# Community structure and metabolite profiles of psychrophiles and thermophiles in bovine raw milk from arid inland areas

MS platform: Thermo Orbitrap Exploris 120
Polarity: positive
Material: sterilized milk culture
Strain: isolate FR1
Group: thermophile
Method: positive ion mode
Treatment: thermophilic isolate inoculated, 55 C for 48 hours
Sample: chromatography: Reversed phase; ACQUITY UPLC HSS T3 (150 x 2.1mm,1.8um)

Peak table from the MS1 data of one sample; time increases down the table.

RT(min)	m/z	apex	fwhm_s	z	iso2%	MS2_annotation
0.75	164.1286	1.2e6	3	1	-	C7H18NO3+
0.76	167.0741	1.4e6	3	1	5
0.76	134.1179	1.1e6	3	1	-
0.77	104.1073	2.6e6	3	1	-	C5H14NO+
0.78	158.9617	3.9e6	4	1	-
0.78	113.9640	1.5e6	2	-	-
0.78	689.2127	7.8e5	2	1	7
0.78	527.1596	3.0e6	2	1	5
0.78	106.0501	1.7e6	2	1	-
0.78	216.1212	1.1e6	2	1	-
0.79	365.1064	3.1e7	2	1	3
0.79	145.0976	9.1e6	3	1	-	C6H13N2O2+
0.79	381.0805	5.2e6	2	1	8
0.79	707.2232	2.6e6	2	1	9
0.79	448.1674	2.5e6	2	1	4
0.79	134.0451	2.4e6	2	1	-
0.79	432.1724	1.6e6	2	1	5
0.79	120.0658	1.0e6	2	-	-
0.79	148.0608	4.4e6	2	1	-
0.79	476.1623	2.7e6	2	1	9
0.79	396.0360	2.3e6	3	1	8
0.79	442.0416	2.1e6	3	-	-
0.79	443.0491	1.6e6	3	1	19
0.79	211.5527	1.5e6	2	2	-
0.79	362.0981	1.4e6	2	2	-
0.79	130.0502	1.1e6	3	1	-
0.80	370.0841	4.8e6	2	2	-
0.80	325.1139	3.8e6	3	1	3
0.80	219.5389	3.1e6	3	2	-
0.80	738.1527	2.3e6	2	1	14
0.80	541.1427	1.9e6	2	2	-
0.80	371.0848	1.6e6	2	2	-
0.80	685.2409	1.6e6	2	1	9
0.80	140.0685	1.0e6	2	-	-
0.80	712.2003	9.4e5	2	2	-
0.80	490.1780	8.7e5	2	1	-
0.80	505.1778	8.6e5	2	-	-
0.80	360.1512	1.1e7	3	1	3
0.80	230.1005	1.9e6	1	-	-	C8H17NNaO5+
0.80	113.9639	1.4e6	2	-	-
0.80	220.5391	1.4e6	3	2	-
0.81	164.0922	2.4e6	3	1	-	C6H14NO4+
0.81	164.0558	1.2e6	3	1	36
0.81	194.1392	8.5e5	4	1	-	C8H20NO4+
0.81	116.0709	8.9e6	3	-	-
0.81	208.1186	6.9e6	2	1	-	C8H18NO5+
0.81	118.0866	6.2e6	3	1	-	C5H12NO2+
0.81	178.0715	2.0e6	2	1	-	C6H12NO5+
0.82	433.0206	1.5e6	2	1	46
0.82	488.0837	1.0e6	2	1	-
0.82	236.1500	1.8e6	3	1	-
0.83	100.0759	1.2e6	3	1	-
0.83	175.1082	7.3e6	2	1	-	C7H15N2O3+
0.83	238.1656	7.9e5	3	1	-
0.84	238.0142	1.8e6	3	1	-
0.84	146.0928	1.2e6	2	-	-
0.85	224.1288	3.9e6	2	1	-	C12H18NO3+
0.85	129.1026	2.2e6	2	1	-
0.85	139.0506	2.0e6	2	1	-	Urocanic acid, C6H6N2O2 [M+H]+
0.85	189.1239	1.0e6	2	1	-
0.85	252.1450	2.9e6	2	1	-	C10H22NO6+
0.85	111.0919	2.4e6	1	1	-
0.85	189.0739	1.7e6	1	-	-
0.85	172.9569	1.5e6	8	-	-
0.85	188.0923	1.1e6	2	1	-	C8H14NO4+
0.86	266.1242	1.7e6	2	1	-
0.86	111.0920	4.0e6	1	1	-
0.86	194.1182	1.4e6	3	1	-	C11H16NO2+
0.86	360.2141	1.1e6	3	1	-	C16H30N3O6+
0.86	113.9639	8.9e5	2	-	-
0.87	243.1836	4.3e6	3	2	-
0.87	174.1494	2.3e6	3	1	-	C9H20NO2+
0.87	485.3597	1.1e6	2	1	-	C26H49N2O6+
0.87	282.1919	8.5e5	2	1	-	C12H28NO6+
0.87	202.1808	9.2e7	3	1	1	C11H24NO2+
0.87	246.2071	7.0e6	2	1	1	C13H28NO3+
0.87	521.3367	2.4e6	2	1	33
0.87	439.3311	2.0e6	1	1	27
0.87	221.1704	1.3e6	3	2	-
0.87	296.1713	7.8e5	3	1	10	C12H26NO7+
0.88	130.0503	5.2e6	3	1	-
0.88	158.1544	1.5e6	2	1	-
0.88	182.0817	1.0e6	2	1	-
0.88	129.0662	9.8e5	3	1	-
0.88	137.0462	7.8e5	3	-	-
0.90	191.9722	1.1e6	7	-	-
0.90	302.1972	3.2e6	4	1	2	C15H28NO5+
0.90	132.1023	1.7e6	4	-	-	C6H14NO2+
0.91	172.9775	3.9e6	15	-	-
0.92	113.9640	1.5e6	4	-	-
0.95	187.0583	9.2e5	4	1	-
0.96	113.9640	2.1e6	2	-	-
1.04	113.9640	2.4e6	6	1	8
1.09	224.1289	2.3e6	5	1	1	C12H18NO3+
1.11	141.9590	1.8e6	52	-	-
1.13	182.9857	8.4e5	198	-	-
1.13	137.9879	7.9e5	18	1	-
1.14	202.1809	1.9e7	2	1	-	4-Hydroxy-1-(2-hydroxyethyl)-2,2,6,6-tetramethylpiperidine, C11H23NO2 [M+H]+
1.14	132.1023	1.5e7	2	1	-
1.14	130.0503	9.5e6	2	1	1
1.14	246.2072	4.2e6	2	1	-	C13H28NO3+
1.14	174.1494	2.7e6	2	1	-
1.14	187.0583	2.4e6	3	1	-
1.14	243.1836	2.1e6	3	2	-
1.14	190.1080	2.0e6	2	1	-
1.14	182.0817	1.8e6	2	1	-
1.14	159.1133	1.7e6	2	1	-
1.14	194.1182	1.6e6	3	-	-
1.14	360.2142	1.1e6	2	1	-	C16H30N3O6+
1.14	165.0762	1.1e6	2	1	6
1.14	137.0462	1.0e6	2	1	-
1.14	296.1713	8.0e5	2	1	20	C12H26NO7+
1.17	118.0866	8.7e5	132	-	-	C5H12NO2+
1.18	181.0266	8.6e5	3	1	-
1.22	113.9640	2.2e6	6	-	-
1.24	116.0168	9.2e5	2	1	4
1.27	217.1053	1.5e6	3	1	1
1.27	195.1233	2.8e6	3	1	-
1.29	113.9640	2.3e6	9	-	-
1.29	166.0867	2.4e6	3	1	-	C9H12NO2+
1.31	186.9568	1.0e6	150	-	-
1.32	231.0846	3.4e6	3	1	1
1.32	209.1026	2.1e6	3	1	-	C8H17O6+
1.33	243.1835	1.2e7	4	2	-
1.33	158.9618	3.6e6	149	-	-
1.33	485.3597	1.0e6	4	1	6	C26H49N2O6+
1.34	302.1970	7.5e6	3	1	-	C15H28NO5+
1.34	110.0203	1.0e6	29	-	-
1.48	221.1704	1.2e6	7	2	-
1.57	113.9639	2.1e6	4	-	-
1.62	239.1496	3.2e6	5	1	-
1.69	113.9639	2.0e6	16	-	-
1.76	275.1109	1.6e6	6	1	2
1.77	253.1289	2.8e6	6	1	2
1.77	270.1555	1.1e6	6	1	-
1.80	141.9590	1.1e6	134	-	-
1.90	113.9639	2.0e6	1	-	-
1.99	227.1762	2.3e6	5	1	-	C12H23N2O2+
2.02	113.9640	1.9e6	3	-	-
2.17	200.0479	6.9e6	6	1	32	C9H11ClNO2+
2.17	154.0423	9.5e5	6	1	34
2.19	113.9640	1.9e6	13	-	-
2.28	113.9640	1.8e6	3	-	-
2.38	113.9640	1.8e6	7	-	-
2.43	283.1760	3.0e6	7	1	2	C12H26O7 [M+H]+
2.43	300.2025	2.5e6	7	1	2	C12H26O7 [M+NH4]+
2.66	297.1552	2.1e6	8	1	2
2.66	314.1819	3.1e6	8	1	2
2.67	319.1372	8.2e5	8	1	2
2.70	113.9640	1.8e6	9	-	-
2.74	114.0916	4.5e6	6	1	-
2.74	113.9640	1.8e6	3	-	-
2.80	113.9640	1.7e6	2	-	-
2.86	113.9640	1.7e6	2	-	-
2.90	113.9640	1.7e6	8	-	-
2.92	328.1613	7.8e5	9	-	-
3.13	113.9640	1.6e6	9	-	-
3.26	113.9640	1.5e6	3	-	-
3.31	113.9639	1.6e6	4	-	-
3.34	256.8512	1.0e7	4	3	-
3.35	384.7732	8.0e6	4	2	-
3.36	327.2023	3.9e6	3	1	3	C14H30O8 [M+H]+
3.37	344.2289	1.0e7	3	1	2	C14H30O8 [M+NH4]+
3.37	242.1758	4.8e6	3	3	-
3.37	362.7600	1.8e6	3	2	-
3.37	349.1842	1.2e6	4	1	3
3.38	113.9640	1.5e6	10	-	-
3.43	406.7863	1.1e6	4	2	-
3.43	271.5267	1.4e6	4	3	-
3.45	358.2083	6.0e6	3	1	3
3.45	341.1816	1.6e6	3	1	3
3.45	363.1637	1.1e6	3	1	-
3.48	290.1901	1.7e6	3	3	-
3.48	434.7814	1.1e6	3	2	-
3.50	110.0203	9.4e5	91	-	-
3.50	275.5146	8.3e5	3	3	-
3.51	546.3501	8.4e5	3	1	6
3.53	372.1876	1.4e6	3	1	3
3.54	300.1998	1.2e6	3	2	-
3.54	252.6785	1.2e6	8	2	-
3.54	336.5689	8.6e5	9	-	-
3.56	252.9293	7.9e5	7	-	-
3.57	526.8643	1.0e6	14	2	-
3.57	113.9640	1.5e6	4	-	-
3.59	526.3626	1.7e6	13	-	-
3.60	351.2443	1.7e6	12	3	-
3.60	263.9358	1.6e6	12	-	-
3.60	113.9639	1.4e6	2	-	-
3.60	425.7761	9.7e5	3	2	-
3.61	388.2553	2.1e7	3	1	3	C16H34O9 [M+NH4]+
3.61	371.2286	4.8e6	2	1	3	C16H34O9 [M+H]+
3.61	263.6850	2.3e6	13	1	-
3.61	393.2106	2.0e6	3	1	4
3.61	284.1865	1.7e6	3	3	-
3.61	590.3763	1.1e6	2	1	7
3.63	294.8618	4.3e6	3	3	-
3.63	441.7891	2.7e6	5	2	-
3.64	300.1995	4.1e6	3	2	-
3.64	599.3916	8.3e5	2	1	8
3.65	280.1863	1.6e6	3	3	-
3.66	402.2345	7.8e6	2	1	3
3.66	385.2080	1.3e6	2	1	3
3.66	407.1899	9.8e5	3	1	-
3.66	340.2604	1.8e7	3	1	2
3.66	362.2426	6.4e6	3	1	2
3.66	385.3185	2.2e6	3	1	3
3.66	634.4025	7.8e5	2	1	9
3.67	278.1864	1.0e6	2	2	-
3.67	113.9640	1.4e6	6	-	-
3.69	472.2766	1.0e6	3	1	6	C20H42NO11+
3.71	416.2140	1.6e6	3	1	3
3.73	432.2816	2.0e7	2	1	4
3.73	415.2551	3.7e6	2	1	3
3.73	437.2369	1.9e6	2	1	4
3.74	113.9640	1.3e6	4	-	-
3.75	289.1631	1.1e6	2	1	-
3.75	292.1931	8.7e5	12	2	-
3.77	370.2446	9.7e5	3	2	-
3.77	446.2610	5.1e6	2	1	4
3.77	356.1927	1.0e6	2	1	3	C14H30NO9+
3.78	516.3029	1.7e6	3	1	5
3.80	214.0637	1.4e6	2	1	27	C10H13ClNO2+
3.81	392.2579	9.0e5	2	2	-
3.81	113.9640	1.4e6	2	-	-
3.82	476.3079	1.6e7	3	1	5
3.82	459.2815	2.9e6	2	1	-
3.82	460.2404	1.1e6	2	1	4
3.82	481.2633	1.7e6	2	1	4
3.84	414.2711	9.8e5	2	2	-
3.84	332.8727	9.1e5	3	3	-
3.85	560.3294	2.0e6	2	1	6	C24H50NO13+
3.86	490.2874	3.1e6	2	1	5
3.89	520.3342	1.2e7	2	1	5	undecaethylene glycol, C22H46O12 [M+NH4]+
3.89	503.3078	2.1e6	2	1	6	undecaethylene glycol, C22H46O12 [M+H]+
3.89	400.2190	1.5e6	2	1	3	C16H34NO10+
3.89	525.2895	1.3e6	2	1	5
3.89	113.9640	1.3e6	4	-	-
3.90	311.2074	1.0e6	3	1	-	C14H31O7+
3.91	604.3556	2.1e6	2	1	7	C26H54NO14+
3.91	333.1895	1.5e6	3	1	3
3.92	453.3449	2.3e7	3	1	4	C24H45N4O4+
3.92	475.3267	1.7e7	3	1	4
3.92	227.1761	3.6e6	3	2	-
3.92	149.1176	2.0e6	3	1	-	C7H17O3+
3.92	171.0996	1.0e6	3	1	-
3.92	103.0756	9.1e5	3	1	-
3.92	534.3134	2.2e6	2	1	6
3.92	498.4028	1.9e6	3	1	5
3.93	235.1812	2.2e6	8	1	2	C14H23N2O+
3.93	430.2659	1.1e6	3	1	-
3.94	564.3606	8.2e6	2	1	6	C24H50O13 [M+NH4]+
3.94	547.3341	1.4e6	2	1	7
3.94	569.3159	9.6e5	3	1	7
3.95	357.2158	1.0e6	2	2	-
3.96	648.3819	1.5e6	3	1	8	C28H58NO15+
3.96	452.2792	9.2e5	3	2	-
3.97	444.2455	2.0e6	2	1	5
3.97	113.9640	1.2e6	2	-	-
3.98	578.3401	1.4e6	3	1	6
3.99	608.3870	4.7e6	2	1	7	C26H58NO14+
3.99	591.3606	7.9e5	2	1	7	C26H55O14+
3.99	474.2924	2.3e6	3	2	-
4.00	692.4082	9.7e5	2	1	8	C30H62NO16+
4.01	113.9640	1.2e6	5	-	-
4.01	355.2338	1.1e6	3	1	-	C16H35O8+
4.02	377.2159	1.1e6	3	1	-	C16H34NaO8+
4.02	498.7833	7.7e5	3	2	-
4.02	496.3056	2.4e6	3	2	-
4.02	110.0203	1.8e6	29	-	-
4.02	622.3662	8.4e5	2	1	8
4.02	479.2789	7.8e5	3	2	-
4.03	652.4132	2.8e6	2	1	7	C28H62NO15+
4.03	416.2685	8.9e5	2	2	-
4.03	488.2720	2.3e6	2	1	6	C20H42NO12+
4.03	588.4112	1.6e7	3	1	7
4.03	283.7184	1.3e7	2	2	-
4.04	566.4293	2.0e7	2	1	7	C30H56N5O5+
4.04	611.4872	1.5e6	3	1	8
4.04	501.2921	8.2e5	3	2	-
4.04	518.3187	3.1e6	3	2	-
4.04	520.7963	8.2e5	3	2	-
4.05	438.2816	9.8e5	2	2	-
4.06	348.7235	1.0e6	2	2	-
4.06	357.2369	1.3e6	2	2	-
4.06	696.4394	9.5e5	2	1	9
4.07	540.3318	2.9e6	3	2	-
4.07	542.8095	9.0e5	3	2	-
4.08	198.1284	1.5e7	2	1	1	C14H16N+
4.08	113.9642	1.2e6	2	-	-
4.08	460.2948	1.0e6	2	2	-
4.08	532.2980	2.5e6	2	1	7	C22H46NO13+
4.09	562.3451	3.2e6	3	2	-
4.09	242.1548	4.3e6	2	1	1	C16H20NO+
4.09	379.2501	1.7e6	2	2	-
4.09	564.8228	9.4e5	3	2	-
4.09	370.7368	8.2e5	2	2	-
4.10	482.3081	9.0e5	3	2	-
4.11	584.3583	2.8e6	3	2	-
4.11	586.8360	8.2e5	3	2	-
4.11	340.2606	9.5e6	2	2	-
4.11	701.4953	5.7e6	2	1	9
4.11	679.5134	5.4e6	2	1	10
4.12	504.3210	7.7e5	2	2	-
4.13	606.3714	2.3e6	3	2	-
4.13	576.3241	2.2e6	2	1	8
4.13	401.2632	1.7e6	2	2	-
4.13	111.0205	8.3e5	18	-	-
4.14	628.3846	1.5e6	3	2	-
4.15	423.2765	1.3e6	3	2	-
4.15	650.3975	1.4e6	3	-	-
4.16	396.8028	2.4e6	2	2	-
4.17	620.3502	1.8e6	2	1	10
4.17	445.2897	1.3e6	2	2	-
4.17	257.1369	9.0e5	2	1	-
4.17	672.4109	8.4e5	3	2	-
4.17	217.1442	7.8e5	2	1	-
4.19	664.3761	8.0e5	2	1	11	C28H58NO16+
4.29	394.1937	1.4e6	2	2	-
4.31	253.1098	1.7e6	3	2	-
4.31	254.1082	1.1e6	3	2	-
4.31	218.2123	9.1e5	2	1	-
4.35	239.0899	6.1e6	3	1	1
4.35	217.1078	1.4e6	3	1	-
4.37	387.1859	8.7e5	3	2	-
4.37	272.1139	9.1e5	3	1	-
4.52	222.1861	9.0e5	2	1	-	C14H24NO+
4.54	330.1781	2.3e6	3	2	-
4.54	331.1767	1.6e6	3	2	-
4.66	330.1779	1.7e6	4	2	-
4.66	331.1763	1.1e6	4	2	-
4.66	286.1294	9.4e5	3	1	-
4.74	246.2435	1.5e6	2	1	-	C14H32NO2+
4.75	692.1721	1.4e6	3	1	26
4.75	333.0989	1.0e6	3	1	4	C12H22NaO7S+
4.75	406.0630	5.6e6	4	1	6
4.75	355.0810	1.6e6	4	1	5
4.75	447.0896	1.5e6	4	1	36
4.75	328.1435	1.5e6	3	1	5
4.81	118.0866	8.7e5	26	-	-
4.84	113.9640	8.1e5	8	-	-
4.85	407.2459	8.8e5	4	2	-
4.93	336.1488	3.9e6	3	1	4
4.95	226.1810	4.1e6	3	1	1	C13H24NO2+
4.95	244.1916	2.1e6	3	1	1	C13H26NO3+
4.95	266.1736	1.4e6	2	1	-
5.04	224.1289	1.2e6	6	1	-	C12H18NO3+
5.05	242.2851	1.1e6	2	1	-	C16H36N [M]+
5.05	406.0630	1.4e6	3	1	7
5.06	118.0866	9.9e5	7	-	-
5.06	355.0810	8.1e5	4	1	4
5.07	318.3013	2.3e6	2	1	2
5.07	362.3277	7.8e5	2	1	-	C20H44NO4+
5.14	274.2750	2.6e7	2	1	2
5.14	382.1675	1.5e6	3	1	3
5.16	318.3013	9.4e6	2	1	2
5.16	230.2486	7.2e6	2	1	1
5.16	163.0395	3.7e6	4	1	-	C9H7O3+
5.17	110.0203	3.0e6	49	-	-
5.17	290.2699	8.9e5	2	1	-
5.18	362.3277	1.6e6	3	1	3	C20H44NO4+
5.20	139.1122	8.8e5	2	1	-
5.22	110.0203	3.0e6	7	-	-
5.23	272.2594	1.1e6	2	1	-	C16H34NO2+
5.25	302.3063	4.4e6	2	1	2	C18H40NO2+
5.25	124.0873	1.3e6	40	-	-	C6H10N3+
5.26	324.2366	1.4e6	2	1	5
5.26	111.0205	1.2e6	7	-	-
5.27	332.3171	8.7e5	2	1	-	C19H42NO3+
5.27	288.2906	1.6e8	2	1	2
5.27	258.2800	1.2e7	2	1	1	C16H36NO+
5.28	244.2643	2.2e7	2	1	1	C15H34NO+
5.31	124.0872	1.4e6	2	-	-	C6H10N3+
5.32	149.0237	2.2e6	3	1	-	C8H5O3+
5.33	288.2904	1.9e8	2	1	2
5.34	111.0205	1.6e6	3	-	-
5.34	214.2536	8.3e5	3	1	-
5.35	332.3169	2.8e6	2	1	3	C19H42NO3+
5.35	244.2642	3.5e7	2	1	1	C15H34NO+
5.36	304.2855	2.7e6	3	1	3
5.36	193.1592	1.2e6	4	1	-	C13H21O+
5.36	228.1966	1.9e7	4	1	1	C13H26NO2+
5.36	110.0203	3.0e6	19	-	-
5.36	211.1699	1.0e6	4	1	-	C13H23O2+
5.36	175.1486	9.8e5	4	1	-	C13H19+
5.37	250.1785	9.5e6	4	1	1
5.37	163.1122	2.0e6	2	1	-	C11H15O+
5.38	228.2692	5.4e7	2	1	1
5.38	443.2342	1.2e6	2	1	7
5.38	316.2856	7.9e5	3	1	-	C18H38NO3+
5.40	336.2615	9.7e5	5	3	-
5.41	279.0942	1.1e6	3	1	-
5.44	302.2699	8.4e5	7	1	-	C17H36NO3+
5.45	324.2367	9.1e6	2	1	4	C19H34NOS+
5.52	302.3063	2.5e6	2	1	2
5.53	302.2701	2.8e6	3	1	2	C17H36NO3+
5.54	158.1544	2.8e6	3	1	-
5.54	258.2800	1.2e6	2	1	-
5.60	302.2701	2.1e6	3	1	2	C17H36NO3+
5.62	364.2682	1.1e6	2	1	5
5.62	330.3378	1.5e6	2	1	-
